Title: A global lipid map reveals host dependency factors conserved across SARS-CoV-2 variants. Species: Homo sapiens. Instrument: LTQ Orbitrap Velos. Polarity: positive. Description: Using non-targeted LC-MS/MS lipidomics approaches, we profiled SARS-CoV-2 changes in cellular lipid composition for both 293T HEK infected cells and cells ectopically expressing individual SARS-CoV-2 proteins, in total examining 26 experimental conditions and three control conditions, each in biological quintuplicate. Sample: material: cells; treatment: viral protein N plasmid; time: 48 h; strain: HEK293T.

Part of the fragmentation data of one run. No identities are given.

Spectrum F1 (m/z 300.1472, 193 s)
100.1229 54
105.0295 22
110.1480 28
152.1873 22
153.1146 53
164.1370 84
181.1606 45
190.0985 13
207.2615 123
211.1202 45
215.1914 17
222.0910 12
226.2168 26
236.0943 17
242.2851 18
244.9944 13
253.2248 33
254.2240 999
255.2013 61
258.1988 58
263.1526 51
264.2456 18
269.3257 36
271.2988 96
272.0215 48
281.3232 62
282.3163 609
283.2402 724

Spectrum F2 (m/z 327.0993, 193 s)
98.9845 260
100.0169 42
105.0344 34
128.9542 37
174.9930 71
191.1547 203
226.2631 31
239.9596 32
245.0206 999
281.1560 72
299.1653 80

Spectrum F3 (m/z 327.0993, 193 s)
133.0592 58
149.1412 84
157.1882 46
171.1019 23
175.0187 155
177.1428 74
191.2401 265
192.2200 51
197.1945 30
231.2439 22
234.2819 45
238.2098 54
245.1685 34
246.2296 51
250.9265 999
254.3118 29
259.2891 68
265.2200 52
266.2343 38
267.1510 221
269.1058 23
271.0209 36
275.2903 31
281.1251 106
283.2744 148
291.1812 94
299.2698 273
309.3571 651

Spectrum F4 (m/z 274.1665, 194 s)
106.0931 35
116.1166 270
141.0622 93
168.1122 50
172.1527 999
206.1347 118
214.9171 235
219.9892 81
232.1547 150
256.1473 564
257.2479 123

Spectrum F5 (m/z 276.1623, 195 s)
69.0779 90
116.9408 43
171.1966 310
174.1045 206
177.1609 23
181.1757 96
193.1889 15
194.0967 45
199.0038 111
216.2502 289
218.2324 999
230.2517 142
240.0237 48
244.0337 52
248.2970 353
258.2496 530

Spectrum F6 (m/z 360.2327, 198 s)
91.0548 30
104.1057 13
117.1512 12
144.0815 40
156.1683 13
197.0175 12
197.9561 13
202.2140 13
225.1855 39
245.9857 15
268.2285 15
275.7518 13
278.1557 42
283.2581 15
298.9965 16
333.2102 15
360.2331 999

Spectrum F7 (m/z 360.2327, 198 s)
97.1203 63
124.0070 97
133.1239 71
144.0451 82
157.1036 92
189.1564 76
201.2505 85
203.9344 42
209.1869 40
225.1299 352
245.3008 74
250.1861 39
252.2058 125
254.1654 120
268.3005 67
272.3220 51
284.2385 181
287.3314 43
298.2956 155
302.9708 97
312.3760 37
314.2907 64
315.1745 103
322.3743 62
324.3253 467
325.3432 33
342.2606 999
343.2192 243

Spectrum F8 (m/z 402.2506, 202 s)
155.1750 110
158.0629 55
186.2091 43
197.1709 66
213.1127 87
235.2417 104
243.2934 31
252.1482 63
268.2646 206
274.8239 83
288.2002 43
297.3062 105
302.2757 94
303.3654 92
312.2205 130
313.2401 42
317.0025 144
321.2878 37
325.2885 100
344.2270 406
345.0822 129
357.3778 69
359.2861 101
366.2792 247
367.3560 190
370.3612 60
384.4476 999
385.2096 933

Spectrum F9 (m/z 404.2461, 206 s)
106.0764 81
122.0205 55
165.1962 78
174.1642 119
179.1164 93
209.1135 58
211.2284 55
251.1214 121
254.2623 60
272.1863 83
283.3550 265
286.2564 121
292.1989 59
300.3618 108
306.1678 53
312.2913 92
316.8931 196
327.8775 75
332.3094 59
341.3931 227
342.3438 81
344.2720 69
346.4067 167
362.3513 176
366.3575 100
368.4567 367
386.3643 999
387.3771 160

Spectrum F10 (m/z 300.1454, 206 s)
97.0420 8
122.9694 9
123.9560 7
145.1012 47
194.0085 13
230.8169 8
248.1197 8
268.2618 9
293.0629 8
300.1451 999

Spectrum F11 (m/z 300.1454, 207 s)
85.0849 58
95.0876 79
102.0231 77
109.1356 85
119.1091 68
123.0476 51
132.1481 61
145.1380 531
146.0429 87
148.0903 83
164.1069 131
185.1846 86
197.2237 46
199.1899 318
211.1991 285
215.0756 68
236.2860 57
237.1978 64
239.2528 57
253.2464 308
257.2613 73
265.2909 125
267.2804 58
272.3051 47
281.2597 158
282.2706 999
283.2686 641
284.1306 67

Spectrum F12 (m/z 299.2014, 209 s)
111.1031 67
129.1496 119
145.0224 456
161.0908 33
171.0054 119
178.1327 63
179.1927 65
181.0807 59
193.0985 58
199.0583 151
203.1640 76
211.1649 132
225.0820 44
227.2776 58
230.1923 73
238.1826 28
239.2220 184
243.1288 136
253.2528 338
254.2507 373
255.1918 80
257.1435 68
263.2827 213
267.1424 50
268.2693 45
278.8865 50
281.2513 999
282.3045 90

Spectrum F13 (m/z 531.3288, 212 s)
144.0594 50
311.1036 42
325.1296 37
344.1414 331
345.0989 69
357.3277 36
358.2577 50
360.3022 189
361.2839 38
372.2708 112
373.2551 45
383.2525 47
431.4221 37
437.2934 65
441.1140 50
449.3874 82
450.3311 107
462.5319 37
471.5336 88
473.4049 155
495.4339 128
499.3584 178
503.3839 999
504.3422 316
512.2693 43
513.3468 412
514.3356 141
522.4794 44

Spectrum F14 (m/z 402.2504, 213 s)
87.0743 78
122.0624 104
135.0117 59
149.1530 51
186.2343 81
199.1282 64
202.1025 63
203.1425 50
235.1117 194
240.2961 155
259.0839 133
297.2088 88
304.2445 49
307.2117 59
310.1804 49
320.0330 99
321.0701 72
324.3244 69
342.0998 105
343.1938 82
344.2882 301
360.3358 54
366.3079 70
367.2279 218
370.1845 323
384.2675 999
385.2721 692
392.0258 115

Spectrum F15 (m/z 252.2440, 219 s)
59.0637 241
125.0915 910
216.1387 293
235.2479 999

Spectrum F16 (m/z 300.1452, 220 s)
102.1204 273
106.1322 79
135.9941 180
141.1073 82
149.0012 191
160.0492 145
169.1484 184
184.0836 129
197.1067 112
203.1727 169
207.0797 114
210.2324 122
211.2263 111
213.0921 70
215.0595 64
233.1104 226
238.2438 306
250.1406 229
253.1614 88
254.2408 619
257.1700 134
264.2245 139
270.1191 476
272.3076 225
281.2284 386
282.2314 930
283.2540 999
284.2555 146

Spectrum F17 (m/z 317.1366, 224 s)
145.0719 46
159.0748 58
163.0912 24
184.1436 31
187.1246 375
188.0974 480
189.1314 39
195.1301 69
201.1847 27
212.8495 33
215.1997 31
221.1060 76
239.0406 114
247.1537 70
253.3086 72
255.2447 43
256.2956 422
257.2135 42
259.2267 84
261.1566 64
267.2144 20
270.2536 167
271.2484 706
275.2124 40
281.1437 27
285.2431 127
289.2632 93
299.2258 999

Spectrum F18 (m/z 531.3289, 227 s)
133.1651 67
197.1784 58
240.0806 81
265.2771 98
320.0976 62
344.2063 426
360.3214 122
361.3255 129
369.1003 63
371.2455 80
372.2369 66
378.8146 100
444.3162 80
446.1595 83
447.2679 73
448.9781 149
450.1233 71
471.2891 322
473.2698 306
478.3568 67
494.2388 93
495.4855 81
499.3967 82
503.2378 999
504.5106 199
512.7415 326
513.4066 667
522.8995 92

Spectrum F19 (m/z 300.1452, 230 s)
99.1233 39
197.0382 93
205.2299 66
212.2075 30
237.2633 22
238.2179 42
241.1096 187
242.0936 35
243.0731 136
254.2409 773
264.1426 102
271.2648 157
272.3406 88
281.2492 558
282.3138 999
283.3169 631

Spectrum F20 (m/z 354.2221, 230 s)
175.1842 81
200.1973 370
201.1883 167
204.9340 86
227.1609 58
253.8908 58
255.2421 267
257.2708 80
258.3069 65
259.2201 159
263.2981 184
267.0818 117
272.2305 310
273.1341 76
274.2718 112
279.1886 87
285.1578 68
294.3396 164
295.2816 114
299.2872 159
301.2646 87
302.2821 99
309.3573 105
319.2979 107
320.2968 72
323.1140 80
327.3915 69
337.2376 999

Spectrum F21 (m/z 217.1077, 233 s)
84.0381 20
102.8675 63
129.1336 17
130.1027 24
155.2045 726
157.0286 134
158.1178 169
173.2057 999
189.1356 81
199.1918 551

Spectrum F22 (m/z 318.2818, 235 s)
97.1255 19
127.1287 30
140.1487 22
143.1224 21
146.1642 17
157.1284 15
161.1629 16
178.8888 30
185.1561 10
187.1597 17
192.2072 14
226.2867 218
229.7681 16
234.1118 19
239.1414 36
240.0730 29
246.1396 25
254.2440 20
257.3044 999
262.3098 11
265.3152 14
272.2425 140
285.3563 43
290.3500 37
300.3434 150
301.2984 25

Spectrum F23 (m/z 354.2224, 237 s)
128.9878 18
139.0336 13
141.0996 16
175.2230 77
185.1156 19
192.2155 24
200.1908 39
207.1538 22
219.2782 25
228.2801 13
261.2762 17
267.1016 37
269.0283 31
272.2733 115
273.2868 111
277.2933 27
291.2744 12
296.3326 32
297.0135 15
301.1698 33
312.3351 54
313.0935 48
318.2512 261
319.2433 999
322.3742 13
326.2780 62
336.3459 300
337.3988 62

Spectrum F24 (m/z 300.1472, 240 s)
96.1159 19
121.1607 15
171.1074 42
180.1826 11
198.2477 10
199.1288 82
205.0909 37
212.2387 121
217.2421 139
222.2631 57
224.2633 130
238.2917 798
244.2632 25
253.2448 132
254.2688 390
255.2993 73
259.0764 95
264.1281 87
265.2203 68
282.2719 999
283.2337 472
283.8599 69

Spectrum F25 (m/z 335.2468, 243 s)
100.0104 13
134.9424 17
139.8928 15
144.8276 13
238.2172 999
274.1702 23
274.1942 806
299.2710 62
335.2477 232

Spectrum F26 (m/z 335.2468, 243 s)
84.9772 12
238.2624 163
273.1741 18
274.1960 999
288.9302 13
299.2273 270
317.2301 84

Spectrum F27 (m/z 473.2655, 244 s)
179.1289 60
201.0713 76
263.2509 80
265.0136 92
321.0516 61
321.7893 86
323.2530 153
329.1811 65
333.3940 110
353.2227 55
354.3132 71
355.1639 64
357.3245 69
375.0793 85
381.0085 63
388.1790 89
391.3525 55
395.8284 80
397.3942 80
408.9005 72
413.2913 201
415.1318 363
435.4109 58
437.2664 65
441.3160 110
455.3294 999
456.4432 371
464.3654 184

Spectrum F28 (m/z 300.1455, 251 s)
99.9856 8
112.9268 9
140.0039 9
151.0284 10
198.0267 9
203.1669 11
238.2171 21
238.2559 9
239.2222 17
248.1044 10
300.1454 999

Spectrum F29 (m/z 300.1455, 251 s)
95.0889 115
122.0393 39
157.1841 23
199.1086 76
211.2047 42
212.0499 91
216.1872 91
218.0802 64
238.2702 999
239.2844 232
243.1666 60
254.2156 252
255.1395 47
256.1118 54
258.1670 19
265.1740 39
268.2073 171
282.2350 236
283.2343 175

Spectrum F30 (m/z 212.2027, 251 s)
72.0785 999
123.0067 81
141.1088 51
148.1967 134
168.1155 221
179.2125 62
184.1758 146
195.2188 496
